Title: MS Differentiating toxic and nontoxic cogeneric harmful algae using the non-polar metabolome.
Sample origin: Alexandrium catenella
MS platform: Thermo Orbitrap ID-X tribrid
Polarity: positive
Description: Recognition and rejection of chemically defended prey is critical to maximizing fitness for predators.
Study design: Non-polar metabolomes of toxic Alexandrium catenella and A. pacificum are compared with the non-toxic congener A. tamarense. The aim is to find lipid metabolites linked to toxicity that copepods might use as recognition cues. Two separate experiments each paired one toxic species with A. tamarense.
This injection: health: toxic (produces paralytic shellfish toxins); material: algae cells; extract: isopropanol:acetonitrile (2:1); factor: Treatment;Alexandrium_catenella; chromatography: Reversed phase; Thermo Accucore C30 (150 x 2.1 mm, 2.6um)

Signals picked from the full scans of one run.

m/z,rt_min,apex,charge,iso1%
487.361,2.25,9.7e5,1,19
510.436,2.25,9.4e5,1,22
615.405,2.25,8.8e5,-,-
899.607,2.25,7.7e5,1,25
1380.877,2.25,7.5e5,1,66
582.207,2.25,7.0e5,1,27
936.683,2.25,6.6e5,1,57
868.557,2.25,4.8e5,1,48
694.489,2.25,4.4e5,1,51
816.490,2.26,3.9e6,1,49
443.334,2.26,1.4e6,1,20
821.445,2.26,1.4e6,1,50
466.410,2.26,1.3e6,1,31
798.479,2.26,1.3e6,1,55
892.657,2.26,1.1e6,1,50
803.434,2.26,1.1e6,1,63
421.352,2.26,7.2e5,-,-
371.101,2.26,5.5e5,-,-
713.480,2.26,4.9e5,2,76
381.420,2.27,2.1e6,1,20
848.631,2.27,1.9e6,1,49
422.384,2.27,1.9e6,1,23
802.547,2.27,9.5e5,1,54
669.454,2.27,6.6e5,2,74
691.467,2.27,6.1e5,2,58
676.500,2.27,4.9e5,1,50
641.144,2.27,4.9e5,1,39
612.468,2.27,4.5e5,1,45
765.457,2.27,4.5e5,1,66
394.353,2.28,4.7e6,1,28
377.326,2.28,3.4e6,1,18
804.605,2.28,2.6e6,1,47
854.555,2.28,2.0e6,1,49
636.447,2.28,1.0e6,1,48
666.458,2.28,9.2e5,1,38
647.441,2.28,8.6e5,2,62
399.308,2.28,8.6e5,1,20
464.431,2.28,7.2e5,1,34
786.552,2.28,4.8e5,1,67
532.421,2.29,3.4e6,1,35
